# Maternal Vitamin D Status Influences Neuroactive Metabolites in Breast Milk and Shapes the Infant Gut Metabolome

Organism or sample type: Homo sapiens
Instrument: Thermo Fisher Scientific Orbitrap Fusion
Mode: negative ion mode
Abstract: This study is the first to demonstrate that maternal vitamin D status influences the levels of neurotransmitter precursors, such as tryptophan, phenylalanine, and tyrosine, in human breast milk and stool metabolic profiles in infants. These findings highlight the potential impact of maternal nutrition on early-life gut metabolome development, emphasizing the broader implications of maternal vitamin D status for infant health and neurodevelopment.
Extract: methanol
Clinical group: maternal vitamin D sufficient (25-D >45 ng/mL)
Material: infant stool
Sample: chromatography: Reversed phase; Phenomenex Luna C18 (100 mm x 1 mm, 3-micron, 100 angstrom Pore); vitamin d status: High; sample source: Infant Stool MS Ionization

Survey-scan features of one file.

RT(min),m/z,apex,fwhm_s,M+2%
35.06,362.955,2.2e4,6,-
35.09,144.923,7.2e4,19,-
35.09,115.921,6.7e4,11,-
35.09,117.019,5.2e4,3,-
35.09,112.986,3.6e4,3,-
35.09,362.982,2.6e4,8,-
35.09,177.040,2.3e4,3,-
35.11,576.956,4.0e4,7,-
35.12,100.934,5.4e4,8,-
35.14,116.928,1.0e5,8,-
35.16,116.929,1.1e5,3,-
35.21,158.082,6.0e4,11,-
35.22,146.923,2.4e4,5,-
35.23,362.955,3.2e4,4,-
35.25,115.921,5.7e4,14,-
35.25,100.934,4.4e4,7,-
35.25,319.889,3.2e4,7,-
35.25,189.932,6.1e4,21,-
35.25,322.886,5.3e4,11,-
35.25,304.914,3.7e4,7,-
35.25,145.942,3.6e4,20,-
35.25,337.862,2.5e4,12,-
35.25,146.961,2.2e4,19,-
35.26,324.882,2.1e4,9,-
35.27,202.071,2.4e4,6,-
35.28,117.929,2.6e4,4,-
35.30,117.019,6.5e4,2,-
35.31,112.986,5.5e4,7,-
35.32,318.968,2.5e4,15,-
35.32,318.990,2.4e4,7,-
35.33,340.859,3.0e4,17,-
35.33,192.929,8.1e4,10,40
35.33,148.919,2.6e4,23,-
35.35,146.923,6.2e4,11,-
35.35,362.955,5.5e4,12,-
35.35,342.854,2.4e4,17,-
35.36,418.973,3.1e4,32,-
35.36,318.969,3.0e4,7,-
35.37,100.934,3.2e4,11,-
35.39,362.983,5.4e4,11,-
35.39,203.937,5.0e4,79,-
35.39,144.923,3.6e4,16,-
35.39,362.980,2.7e4,7,-
35.39,112.986,7.0e4,5,-
35.41,117.929,4.2e4,8,-
35.43,318.969,3.2e4,8,-
35.45,146.923,5.3e4,11,-
35.45,114.934,2.0e4,63,-
35.46,192.929,7.1e4,6,-
35.46,362.955,6.2e4,7,-
35.47,158.082,1.2e5,15,-
35.47,144.067,6.5e4,13,-
35.47,362.876,2.0e4,33,-
35.47,187.942,2.0e4,46,-
35.48,231.932,8.2e4,75,-
35.49,145.051,3.3e4,13,-
35.50,117.929,4.6e4,7,-
35.50,411.184,2.1e4,15,-
35.51,318.968,4.3e4,6,-
35.51,445.190,2.2e4,59,-
35.52,471.242,9.6e4,36,5
35.52,531.300,7.5e4,83,-
35.52,527.269,7.0e4,39,-
35.52,453.232,6.5e4,34,7
35.52,524.299,6.3e4,29,-
35.52,112.986,7.5e4,5,-
35.56,115.921,2.4e4,12,-
35.57,145.051,3.2e4,6,-
35.57,325.184,2.3e4,35,-
35.58,117.019,9.8e4,16,-
35.58,318.968,3.9e4,10,-
35.59,177.040,4.7e4,207,-
35.59,117.929,4.9e4,60,-
35.59,145.931,4.9e4,6,-
35.60,112.986,7.6e4,62,-
35.61,362.956,6.6e4,16,-
35.62,144.067,7.2e4,10,-
35.63,467.247,7.5e4,35,6
35.63,362.983,6.7e4,10,-
35.63,488.240,5.1e4,24,-
35.63,532.303,2.3e4,75,-
35.63,528.272,2.0e4,37,-
35.65,145.931,7.8e4,3,-
35.65,451.216,5.6e4,44,-
35.66,318.990,3.7e4,32,-
35.66,545.279,3.3e4,26,-
35.66,262.976,2.8e4,54,-
35.66,385.169,2.1e4,31,-
35.67,192.929,4.7e4,22,-
35.69,145.051,3.4e4,12,-
35.71,146.923,3.6e4,52,-
35.72,362.983,6.8e4,8,-
35.73,174.956,1.1e5,11,-
35.73,144.067,7.4e4,6,-
35.73,178.843,2.6e4,80,-
35.73,364.917,2.6e4,3,-
35.73,361.037,2.5e4,3,-
35.73,483.206,2.0e4,30,-
35.74,117.019,9.3e4,11,-
35.74,296.978,5.4e4,70,-
